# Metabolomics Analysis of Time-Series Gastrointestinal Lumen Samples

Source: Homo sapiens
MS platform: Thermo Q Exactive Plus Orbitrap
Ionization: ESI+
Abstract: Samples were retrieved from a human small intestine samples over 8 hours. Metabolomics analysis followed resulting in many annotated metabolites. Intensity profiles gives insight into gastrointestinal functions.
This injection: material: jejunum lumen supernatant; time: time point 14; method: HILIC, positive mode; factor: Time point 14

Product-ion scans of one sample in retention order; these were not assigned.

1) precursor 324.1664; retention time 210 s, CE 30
{125.8340, 14}  {154.8207, 13}  {244.0966, 100}  {304.1751, 24}

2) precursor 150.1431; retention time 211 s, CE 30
{60.0811, 9}  {91.0694, 100}  {150.1430, 28}

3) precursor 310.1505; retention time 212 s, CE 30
{131.0706, 51}  {133.9116, 53}  {199.0123, 100}  {247.0798, 65}

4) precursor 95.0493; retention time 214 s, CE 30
{67.0544, 30}  {95.0492, 100}

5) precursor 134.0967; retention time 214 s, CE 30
{55.6138, 1}  {98.1575, 1}  {124.0762, 1}  {134.0967, 100}

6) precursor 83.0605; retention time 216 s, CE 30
{56.0499, 2}  {83.0605, 100}

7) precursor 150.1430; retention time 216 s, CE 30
{60.0812, 9}  {91.0694, 100}  {122.0601, 2}  {150.1429, 28}

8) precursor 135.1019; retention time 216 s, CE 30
{63.9673, 10}  {82.0098, 11}  {84.0544, 10}  {135.1004, 100}

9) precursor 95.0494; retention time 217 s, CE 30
{67.0544, 37}  {95.0493, 100}

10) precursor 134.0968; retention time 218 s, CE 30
{60.0830, 1}  {124.0759, 4}  {134.0967, 100}

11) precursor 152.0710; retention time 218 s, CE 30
{110.0601, 1}  {152.0709, 100}

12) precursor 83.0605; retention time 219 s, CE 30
{56.0499, 2}  {83.0606, 100}

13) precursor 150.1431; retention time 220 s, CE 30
{60.0811, 8}  {91.0694, 100}  {122.0600, 4}  {150.1432, 27}

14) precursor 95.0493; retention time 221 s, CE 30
{67.0543, 37}  {95.0493, 100}

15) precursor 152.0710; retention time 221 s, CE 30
{152.0411, 1}  {152.0710, 100}  {152.1090, 1}

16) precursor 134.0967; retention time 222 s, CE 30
{124.0758, 1}  {134.0967, 100}

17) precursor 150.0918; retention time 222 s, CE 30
{60.0811, 2}  {91.0694, 22}  {107.0732, 13}  {122.0602, 1}
{150.0917, 100}

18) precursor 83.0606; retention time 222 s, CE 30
{56.0499, 2}  {83.0605, 100}

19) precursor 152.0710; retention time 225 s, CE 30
{110.0601, 1}  {152.0709, 100}

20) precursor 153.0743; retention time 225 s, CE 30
{111.0807, 1}  {153.0745, 100}

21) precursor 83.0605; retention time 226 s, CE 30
{56.0499, 2}  {83.0605, 100}

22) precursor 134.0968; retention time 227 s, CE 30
{51.0389, 2}  {72.0246, 1}  {132.0813, 2}  {134.0967, 100}

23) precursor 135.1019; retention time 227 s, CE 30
{51.1117, 27}  {88.9438, 27}  {135.1003, 100}

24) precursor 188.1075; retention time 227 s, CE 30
{160.1124, 1}  {188.1074, 100}

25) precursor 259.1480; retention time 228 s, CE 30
{57.8913, 15}  {86.0967, 99}  {146.1178, 26}  {196.7838, 100}
{259.1460, 93}

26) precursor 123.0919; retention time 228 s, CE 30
{80.0578, 4}  {81.0698, 3}  {95.0606, 48}  {123.0917, 100}

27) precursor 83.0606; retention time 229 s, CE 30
{56.0498, 2}  {83.0605, 100}

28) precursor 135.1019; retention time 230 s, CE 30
{50.4341, 26}  {65.6156, 29}  {73.0649, 26}  {79.5442, 25}
{102.8317, 23}  {121.9130, 21}  {126.7910, 24}  {135.1003, 100}

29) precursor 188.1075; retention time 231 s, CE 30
{188.0670, 1}  {188.1074, 100}  {188.1467, 1}  {188.1595, 1}

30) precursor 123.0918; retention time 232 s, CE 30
{80.0574, 7}  {81.0700, 6}  {95.0605, 46}  {123.0920, 100}

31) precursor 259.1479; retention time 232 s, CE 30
{86.0964, 16}  {120.0805, 13}  {259.1464, 100}

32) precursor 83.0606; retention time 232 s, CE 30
{56.0499, 2}  {83.0605, 100}

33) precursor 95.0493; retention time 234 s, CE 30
{67.0544, 64}  {95.0495, 100}

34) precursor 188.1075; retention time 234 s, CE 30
{188.0667, 1}  {188.1074, 100}  {188.1597, 1}

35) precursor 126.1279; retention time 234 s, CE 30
{51.6040, 1}  {55.6911, 2}  {126.1280, 100}

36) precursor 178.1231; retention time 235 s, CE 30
{107.0738, 1}  {178.1230, 100}

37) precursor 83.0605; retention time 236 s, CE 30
{56.0499, 2}  {83.0605, 100}

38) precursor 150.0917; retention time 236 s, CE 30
{91.0695, 6}  {107.0732, 15}  {122.0599, 1}  {140.0350, 1}
{150.0918, 100}

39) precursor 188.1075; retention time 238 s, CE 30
{188.0552, 1}  {188.1074, 100}  {188.1393, 1}  {188.1477, 1}

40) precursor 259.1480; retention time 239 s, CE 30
{147.0652, 19}  {252.8110, 19}  {259.1466, 100}

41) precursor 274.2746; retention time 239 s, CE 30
{274.0720, 3}  {274.1092, 9}  {274.1443, 33}  {274.2027, 2}
{274.2751, 100}  {301.5988, 2}  {572.1460, 2}  {579.7011, 2}
{604.8146, 2}  {1029.8016, 2}

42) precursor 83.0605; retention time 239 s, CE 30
{56.0499, 2}  {83.0605, 100}

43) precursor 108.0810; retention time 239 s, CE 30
{80.0496, 48}  {108.0810, 100}

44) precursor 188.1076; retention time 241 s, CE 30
{188.1075, 100}

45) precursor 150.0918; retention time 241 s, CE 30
{55.9502, 1}  {68.0934, 1}  {91.0694, 9}  {107.0732, 12}
{150.0918, 100}

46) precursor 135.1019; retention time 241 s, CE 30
{62.0886, 94}  {64.9384, 97}  {65.9849, 100}  {73.0649, 98}

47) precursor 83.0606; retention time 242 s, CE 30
{56.0499, 2}  {83.0605, 100}

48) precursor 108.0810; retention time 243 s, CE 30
{80.0496, 47}  {108.0810, 100}

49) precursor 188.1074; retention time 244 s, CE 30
{188.0756, 1}  {188.1074, 100}

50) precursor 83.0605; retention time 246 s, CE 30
{56.0499, 2}  {83.0606, 100}

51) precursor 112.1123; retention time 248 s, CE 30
{58.0655, 100}  {112.1123, 57}

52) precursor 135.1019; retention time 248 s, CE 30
{52.2414, 90}  {63.3678, 85}  {73.0653, 100}  {83.2354, 79}
{119.7158, 76}

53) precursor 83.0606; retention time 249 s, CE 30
{56.0499, 2}  {83.0605, 100}

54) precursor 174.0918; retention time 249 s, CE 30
{146.0966, 2}  {174.0918, 100}

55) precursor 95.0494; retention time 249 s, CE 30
{67.0545, 49}  {95.0491, 100}

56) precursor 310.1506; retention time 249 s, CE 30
{57.9017, 40}  {80.0495, 51}  {83.0856, 49}  {99.0444, 66}
{121.1019, 59}  {136.1129, 100}  {275.2740, 59}  {292.1207, 59}

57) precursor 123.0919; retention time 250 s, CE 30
{80.0578, 2}  {95.0607, 11}  {108.0683, 2}  {123.0917, 100}

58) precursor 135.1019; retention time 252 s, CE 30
{73.0651, 85}  {80.9185, 52}  {105.9765, 64}  {125.0713, 100}

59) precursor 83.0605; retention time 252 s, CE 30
{56.0499, 2}  {83.0605, 100}

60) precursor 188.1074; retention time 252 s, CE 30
{146.0608, 1}  {188.1074, 100}
